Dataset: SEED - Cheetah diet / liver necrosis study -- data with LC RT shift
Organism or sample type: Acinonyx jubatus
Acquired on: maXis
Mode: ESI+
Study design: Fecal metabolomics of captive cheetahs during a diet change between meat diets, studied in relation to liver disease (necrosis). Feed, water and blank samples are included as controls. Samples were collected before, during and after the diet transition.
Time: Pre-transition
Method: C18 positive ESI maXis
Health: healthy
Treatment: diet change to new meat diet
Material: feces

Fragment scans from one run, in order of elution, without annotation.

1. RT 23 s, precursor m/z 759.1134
++++, 60-100% | 622.0292
+++, 25-60% | 121.0643
++, 5-25% | 138.0909 / 623.0307
+, 0-5% | 122.0683 / 540.0086 / 624.0330

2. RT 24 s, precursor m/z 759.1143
++++, 60-100% | 622.0291
+++, 25-60% | 121.0644
++, 5-25% | 138.0905 / 623.0333
+, 0-5% | 122.0670 / 540.0083

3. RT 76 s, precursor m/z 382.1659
++++, 60-100% | 184.0277 / 202.0387
+++, 25-60% | 220.0490
++, 5-25% | 84.9599 / 138.0216 / 156.0328 / 174.0436 / 185.0308 / 203.0408 / 283.0958
+, 0-5% | 192.0543 / 221.0500 / 255.1020 / 284.1037 / 301.1107

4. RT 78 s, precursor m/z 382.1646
++++, 60-100% | 184.0278 / 202.0383
+++, 25-60% | 220.0487
++, 5-25% | 84.9598 / 156.0328 / 174.0436 / 185.0307 / 203.0421 / 283.0950 / 301.1045
+, 0-5% | 138.0216 / 192.0555

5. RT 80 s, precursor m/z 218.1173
++++, 60-100% | 122.0571
+++, 25-60% | 137.0587 / 156.0323
++, 5-25% | 100.0752 / 128.0539 / 132.1010 / 138.0222 / 146.0654 / 172.0038 / 174.0426 / 178.0915 / 180.0628 / 190.0151
+, 0-5% | 102.9697 / 114.9766 / 119.0460 / 130.0648 / 192.0527

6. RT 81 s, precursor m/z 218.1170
++++, 60-100% | 122.0574
+++, 25-60% | 137.0593 / 138.0224 / 146.0647 / 156.0335
++, 5-25% | 84.9594 / 100.0747 / 119.0491 / 128.0550 / 132.0445 / 156.0081 / 158.0622 / 169.9881 / 174.0192 / 174.0432 / 180.0603 / 192.0542
+, 0-5% | 140.0667

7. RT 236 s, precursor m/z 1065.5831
++++, 60-100% | 839.4158
+++, 25-60% | 840.4185 / 1065.5796
++, 5-25% | 742.3651 / 841.4252
+, 0-5% | 173.0927 / 195.1111 / 308.2021 / 415.1943 / 508.2426 / 637.2953 / 645.3018 / 743.3813 / 750.3591 / 842.4237 / 863.4543 / 976.5214 / 985.6661

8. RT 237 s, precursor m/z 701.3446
++++, 60-100% | 293.0955
+++, 25-60% | 159.0578 / 220.1317 / 267.1150
++, 5-25% | 86.0965 / 104.0519 / 162.0533 / 189.0704 / 245.1851 / 248.1274 / 275.1361 / 276.0681 / 294.0981 / 302.1544 / 406.1798 / 407.1841 / 537.2738 / 555.2839

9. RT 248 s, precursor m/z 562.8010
++++, 60-100% | 215.1389
++, 5-25% | 70.0658 / 172.0728 / 183.1489 / 186.1239 / 214.1182 / 216.1417
+, 0-5% | 127.0495 / 155.0440 / 169.1327 / 211.1443 / 217.0806 / 241.0926 / 259.1044 / 316.1530 / 370.1339 / 371.1267 / 487.2171

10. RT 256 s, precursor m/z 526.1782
++++, 60-100% | 503.1608
+++, 25-60% | 485.1516 / 504.1659
++, 5-25% | 136.9225 / 357.1744 / 369.1681 / 387.1830 / 405.1957 / 423.2115 / 467.1329 / 486.1497 / 505.1647 / 521.1769
+, 0-5% | 180.1038 / 388.1756 / 449.7122 / 487.1547 / 506.1585

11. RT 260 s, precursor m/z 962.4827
++++, 60-100% | 342.1301 / 671.3564 / 732.3194 / 845.4083 / 962.4803
+++, 25-60% | 227.1035 / 429.1626 / 441.1996 / 554.2855 / 615.2392 / 714.3101 / 733.3214 / 846.4082
++, 5-25% | 413.2086 / 528.2321 / 672.3645 / 704.3251 / 758.3908

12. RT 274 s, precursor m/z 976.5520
++++, 60-100% | 532.2775
+++, 25-60% | 533.2773
++, 5-25% | 173.0937 / 332.1952 / 429.2482 / 435.2265 / 976.5497
+, 0-5% | 120.0804 / 157.1353 / 171.1129 / 195.1118 / 233.1584 / 261.1561 / 296.1556 / 415.2451 / 534.2779 / 645.3691 / 974.5110

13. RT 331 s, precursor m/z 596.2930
++++, 60-100% | 180.1010 / 596.2926
+++, 25-60% | 303.1706
++, 5-25% | 124.0757 / 181.1033 / 468.2525 / 578.2877 / 594.2746
+, 0-5% | 166.0844 / 285.1227 / 299.1389 / 301.1495 / 304.1725 / 345.1817 / 470.2479

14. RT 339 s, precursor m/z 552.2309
++++, 60-100% | 395.2237 / 413.2341 / 493.1944 / 511.2036
+++, 25-60% | 414.2407 / 529.2156
++, 5-25% | 307.2418 / 353.2462 / 357.2793 / 396.2338 / 431.2495 / 432.2523 / 494.1970 / 512.2074 / 513.2021 / 530.2229 / 531.2152 / 547.2294

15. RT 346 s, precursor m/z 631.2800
++++, 60-100% | 329.1185 / 347.1265 / 365.1395 / 631.2811
+++, 25-60% | 508.2139
++, 5-25% | 180.1026 / 330.1200 / 331.1359 / 341.1175 / 348.1317 / 349.1473 / 359.1264 / 366.1423 / 367.1511 / 377.1414 / 452.1852 / 506.2006 / 509.2152

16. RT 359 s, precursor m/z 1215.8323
++++, 60-100% | 823.5389
+++, 25-60% | 824.5433
++, 5-25% | 805.5265 / 825.5459
+, 0-5% | 806.5327 / 821.5272 / 826.5466 / 841.5496 / 842.5563 / 1215.8295

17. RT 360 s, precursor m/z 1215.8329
++++, 60-100% | 823.5396
+++, 25-60% | 824.5438
++, 5-25% | 825.5463
+, 0-5% | 805.5304 / 821.5228 / 822.5273 / 826.5535

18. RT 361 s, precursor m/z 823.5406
++++, 60-100% | 823.5389
+++, 25-60% | 821.5233
++, 5-25% | 413.2381 / 429.2570 / 430.2574 / 431.2483 / 435.2472 / 447.2417 / 449.2584 / 465.2493 / 467.2692 / 625.3762 / 805.5236 / 806.5359
+, 0-5% | 414.2383 / 450.2618 / 625.8804 / 626.3810

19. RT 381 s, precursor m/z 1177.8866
++++, 60-100% | 357.2792
+++, 25-60% | 358.2823 / 375.2893
++, 5-25% | 339.2683 / 359.2854 / 376.2928 / 767.5826 / 785.5926 / 786.5963
+, 0-5% | 340.2717 / 393.2996 / 768.5856 / 787.6000

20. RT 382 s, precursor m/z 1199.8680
++++, 60-100% | 415.2824
+++, 25-60% | 416.2858
++, 5-25% | 433.2930 / 807.5753 / 808.5787
+, 0-5% | 413.2670 / 417.2887 / 434.2962 / 809.5822

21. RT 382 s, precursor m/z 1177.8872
++++, 60-100% | 357.2794
+++, 25-60% | 358.2825 / 375.2894
++, 5-25% | 339.2686 / 376.2930 / 785.5932 / 786.5966
+, 0-5% | 340.2718 / 359.2856 / 393.3000 / 767.5828 / 768.5867 / 787.6000

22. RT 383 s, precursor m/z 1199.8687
++++, 60-100% | 415.2824
+++, 25-60% | 416.2859
++, 5-25% | 413.2668 / 433.2930 / 807.5750 / 808.5788
+, 0-5% | 414.2695 / 417.2887 / 434.2963 / 809.5828

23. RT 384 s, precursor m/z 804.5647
++++, 60-100% | 413.2665
+++, 25-60% | 415.2813
++, 5-25% | 357.2787 / 414.2697 / 416.2850 / 433.2932
+, 0-5% | 355.2639 / 358.2827 / 373.2740 / 410.2579 / 411.2635 / 447.2433

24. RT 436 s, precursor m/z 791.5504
++++, 60-100% | 433.2632 / 451.2755
+++, 25-60% | 415.2521 / 452.2728 / 791.5490
++, 5-25% | 397.2403 / 416.2484 / 434.2630 / 453.2844
+, 0-5% | 359.2966

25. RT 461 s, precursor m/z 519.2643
++++, 60-100% | 519.2643
++, 5-25% | 433.1529 / 517.3753

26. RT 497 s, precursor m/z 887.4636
++++, 60-100% | 887.4604
+, 0-5% | 383.2008 / 455.2222

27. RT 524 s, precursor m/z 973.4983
++++, 60-100% | 973.4979

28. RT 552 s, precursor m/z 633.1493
++++, 60-100% | 633.1467
++, 5-25% | 123.0404 / 223.0681 / 357.0695 / 358.0732
+, 0-5% | 73.0475 / 225.0419 / 237.1115 / 268.9981 / 299.0570 / 341.0138 / 355.0741

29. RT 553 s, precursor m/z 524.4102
++++, 60-100% | 522.6000
++, 5-25% | 95.0846 / 165.0470 / 209.0785 / 223.0966 / 237.1103

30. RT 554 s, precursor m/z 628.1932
++++, 60-100% | 355.0704
+++, 25-60% | 223.0641 / 285.0091 / 299.0622
++, 5-25% | 137.0089 / 181.0842 / 224.0646 / 225.0418 / 226.0417 / 267.0005 / 281.0499 / 341.0192 / 356.0694 / 357.0677 / 359.0229 / 371.1006 / 625.3098 / 626.3445

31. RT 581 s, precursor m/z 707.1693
++++, 60-100% | 707.1685
++, 5-25% | 355.0701
+, 0-5% | 184.8901 / 209.0822 / 223.0628 / 224.0622 / 225.0546 / 267.0001 / 285.0038 / 287.0066 / 299.0608 / 300.0632 / 301.0568 / 341.0209 / 356.0698 / 357.0661 / 359.0271 / 431.0871

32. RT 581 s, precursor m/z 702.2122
++++, 60-100% | 355.0696
+++, 25-60% | 223.0658 / 299.0601 / 356.0699 / 359.0276
++, 5-25% | 207.0299 / 224.0636 / 225.0432 / 226.0417 / 266.9982 / 281.0532 / 285.0084 / 341.0199 / 357.0672 / 360.0307 / 371.0984 / 429.0876 / 430.0896

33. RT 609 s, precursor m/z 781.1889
++++, 60-100% | 781.1882
++, 5-25% | 223.0637 / 224.0654 / 285.0090 / 299.0643 / 355.0684 / 356.0694 / 357.0679 / 359.0240 / 431.0838 / 617.5052 / 643.5209
+, 0-5% | 281.0465 / 286.0093 / 360.0323 / 361.0227 / 372.1024 / 373.0990

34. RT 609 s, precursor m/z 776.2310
++++, 60-100% | 355.0698
+++, 25-60% | 223.0641 / 299.0620 / 356.0703 / 371.1017
++, 5-25% | 225.0453 / 266.9988 / 281.0512 / 285.0095 / 297.0847 / 300.0629 / 341.0170 / 357.0652 / 359.0296 / 372.1008 / 429.0884 / 430.0914 / 445.1170

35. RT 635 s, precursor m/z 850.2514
++++, 60-100% | 355.0695
+++, 25-60% | 299.0627 / 356.0708 / 359.0287 / 371.1017 / 429.0877
++, 5-25% | 223.0629 / 225.0424 / 266.9973 / 281.0491 / 285.0089 / 300.0599 / 341.0164 / 357.0683 / 360.0268 / 372.0997 / 373.0932 / 445.1198

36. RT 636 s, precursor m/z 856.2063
++++, 60-100% | 856.2064
+++, 25-60% | 355.0696 / 356.0739 / 357.0686 / 358.0687
++, 5-25% | 149.0440 / 168.0569 / 223.0663 / 299.0572 / 359.0332 / 360.0257 / 361.0276 / 371.1017 / 372.1051 / 373.0972 / 431.0890 / 432.0940 / 446.1126

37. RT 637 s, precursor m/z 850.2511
++++, 60-100% | 355.0710
+++, 25-60% | 299.0619 / 356.0724 / 359.0265 / 371.1003 / 429.0888
++, 5-25% | 149.0445 / 223.0622 / 281.0494 / 285.0047 / 341.0193 / 357.0667 / 360.0327 / 372.1038 / 373.0989 / 430.0902 / 445.1205 / 503.0983

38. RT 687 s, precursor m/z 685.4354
++++, 60-100% | 685.4350

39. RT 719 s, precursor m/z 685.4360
++++, 60-100% | 685.4340
++, 5-25% | 123.0422 / 137.0568 / 158.9624 / 183.0674 / 197.0790 / 216.9225 / 243.9398 / 273.1106 / 379.1793
+, 0-5% | 107.9681 / 163.0722 / 175.0331 / 251.1328 / 267.1213
